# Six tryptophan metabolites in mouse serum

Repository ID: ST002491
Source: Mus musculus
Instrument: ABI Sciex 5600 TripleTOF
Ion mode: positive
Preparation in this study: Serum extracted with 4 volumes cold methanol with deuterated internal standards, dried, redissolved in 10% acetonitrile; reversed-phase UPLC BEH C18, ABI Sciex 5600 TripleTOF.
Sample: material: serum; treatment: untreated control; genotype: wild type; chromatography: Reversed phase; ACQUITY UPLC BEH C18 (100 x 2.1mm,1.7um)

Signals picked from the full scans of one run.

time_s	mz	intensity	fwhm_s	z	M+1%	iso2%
825	584.2946	3.1e3	17	-	-	-
825	640.3441	2.9e3	10	-	-	-
825	367.2666	2.2e3	36	-	-	-
825	525.3613	2.1e3	29	-	-	-
825	528.3750	2.0e3	21	-	-	-
827	622.2649	5.4e3	21	-	-	-
827	740.4325	2.7e3	12	-	-	-
827	530.2843	2.2e3	21	-	-	-
829	526.2930	1.0e6	10	1	33	7
829	548.2744	4.7e4	10	1	37	-
829	312.6329	1.5e4	10	-	-	-
829	521.1978	5.1e3	7	-	-	-
829	295.6590	4.9e3	12	-	-	-
832	568.3392	4.0e6	7	1	32	6
832	590.3216	2.1e5	7	1	35	6
832	482.3239	1.2e5	7	1	30	-
832	584.3342	9.7e3	14	-	-	-
832	672.4412	5.8e3	10	-	-	-
832	624.2591	3.6e3	12	-	-	-
832	588.3168	3.5e3	19	-	-	-
834	544.3395	2.4e6	7	1	29	6
834	502.2929	4.0e5	10	1	32	7
834	478.2936	1.7e5	7	1	30	5
834	566.3221	1.1e5	12	1	34	-
834	647.4415	8.3e3	12	-	-	-
834	560.2979	7.9e3	21	-	-	-
834	572.3034	7.4e3	12	-	-	-
834	561.2985	7.3e3	17	-	-	-
834	300.6334	5.9e3	12	-	-	-
834	291.6472	5.5e3	7	-	-	-
834	820.4705	5.2e3	14	2	104	-
834	832.4682	5.2e3	12	2	106	-
836	520.3392	5.0e6	10	1	39	8
836	518.6903	4.4e4	14	1	26	-
836	997.6225	1.5e4	12	-	-	-
836	536.3333	7.9e3	17	-	-	-
836	412.2108	5.5e3	10	-	-	-
836	468.2370	4.7e3	12	-	-	-
836	552.3236	4.1e3	19	-	-	-
836	559.2995	3.5e3	21	-	-	-
839	542.3222	2.3e5	10	1	30	-
839	623.4387	2.3e4	10	1	42	-
839	807.9655	2.1e4	7	2	83	-
839	548.8019	2.1e4	10	2	90	-
839	539.3137	1.9e4	10	2	48	-
839	288.6341	1.6e4	10	2	26	-
839	279.6468	1.2e4	10	2	25	-
839	531.3249	1.0e4	14	1	29	-
839	289.6312	7.0e3	10	1	18	-
839	547.3019	6.5e3	12	-	-	-
839	271.6584	5.6e3	14	-	-	-
841	528.3132	1.5e4	17	-	-	-
841	806.9650	2.8e3	21	-	-	-
844	570.3552	3.1e5	7	1	34	-
844	592.3367	6.0e4	7	-	-	-
844	529.3114	2.6e4	14	-	-	-
846	508.3396	1.2e5	10	1	30	-
846	530.3208	2.1e4	10	-	-	-
848	496.3394	2.8e6	10	1	28	5
848	518.3221	2.1e5	12	1	28	-
848	524.2999	2.7e4	7	-	-	-
848	267.6467	1.0e4	7	2	37	-
848	478.3302	9.4e3	7	-	-	-
848	240.0997	4.2e3	12	-	-	-
848	298.1461	3.6e3	24	-	-	-
848	280.1719	3.5e3	10	-	-	-
851	276.6333	5.5e3	10	-	-	-
851	297.1470	5.3e3	12	-	-	-
851	598.2656	5.2e3	17	-	-	-
853	355.2243	4.7e3	7	-	-	-
853	512.3471	3.0e3	10	-	-	-
853	391.2862	2.5e3	21	-	-	-
855	546.3555	1.5e6	7	1	28	5
855	568.3377	1.5e5	7	1	34	-
855	504.3093	5.8e4	10	1	27	-
855	301.6415	1.2e4	12	-	-	-
855	284.6664	4.9e3	17	-	-	-
855	636.3871	4.7e3	17	-	-	-
858	580.3594	5.1e3	12	-	-	-
858	476.2766	4.5e3	14	-	-	-
858	550.3092	3.1e3	14	-	-	-
858	562.3523	2.6e3	24	-	-	-
860	454.2929	9.2e4	12	1	25	-
860	277.6318	2.8e3	26	-	-	-
860	275.6333	2.7e3	29	-	-	-
860	523.7995	2.6e3	19	-	-	-
863	496.3388	5.1e6	10	1	37	7
863	991.6723	3.7e6	10	1	45	-
863	494.7669	4.3e4	10	1	27	-
863	478.3288	3.0e4	10	1	24	-
863	524.3008	2.9e4	12	2	58	-
863	599.4397	2.7e4	10	1	27	13
863	763.4815	1.2e4	21	-	-	-
863	527.3212	1.1e4	10	-	-	-
865	518.3222	2.2e5	14	1	31	9
865	525.2991	2.0e4	17	-	-	-
865	515.3145	1.8e4	24	2	47	-
865	399.2515	1.0e4	10	-	-	-
865	507.3253	7.7e3	21	-	-	-
865	276.6342	6.9e3	14	2	35	-
